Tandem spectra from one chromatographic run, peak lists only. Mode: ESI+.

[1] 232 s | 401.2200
67.0545 (60)
81.0700 (67)
85.0286 (60)
93.0700 (65)
95.0856 (85)
105.0698 (48)
107.0856 (58)
119.0857 (64)
121.1012 (61)
133.1012 (71)
157.1010 (44)
175.1121 (46)
189.1637 (77)
203.1069 (45)
207.1745 (56)
221.1170 (83)
347.1850 (55)
365.1961 (100)

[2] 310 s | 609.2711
128.1538 (2)
550.2586 (11)
591.4526 (2)
609.2715 (100)

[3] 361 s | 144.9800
62.9295 (17)
103.9556 (11)
121.9662 (100)
122.9698 (1)
144.9822 (6)

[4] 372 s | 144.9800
62.9295 (17)
103.9556 (12)
121.9662 (100)
144.9822 (7)

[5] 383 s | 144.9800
62.9295 (17)
103.9556 (11)
121.9662 (100)
122.9697 (1)
144.9822 (6)

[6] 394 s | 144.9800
62.9295 (17)
103.9556 (12)
121.9662 (100)
122.9697 (1)
144.9823 (6)

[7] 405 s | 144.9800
62.9295 (17)
80.9395 (1)
103.9556 (11)
121.9662 (100)
144.9822 (6)

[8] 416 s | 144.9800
62.9295 (17)
103.9556 (12)
121.9662 (100)
122.9698 (1)
144.9822 (6)

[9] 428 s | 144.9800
62.9295 (17)
103.9556 (12)
121.9662 (100)
122.9696 (1)
144.9823 (6)

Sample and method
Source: Homo sapiens
Acquired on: Q Exactive
Preparation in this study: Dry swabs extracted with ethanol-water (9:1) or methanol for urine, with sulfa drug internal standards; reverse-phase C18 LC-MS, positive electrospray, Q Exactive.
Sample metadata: extract: methanol; clinical group: healthy; method: C18 positive ESI, Q Exactive; material: urine
Dataset: Amerindians UrbanizationGradient
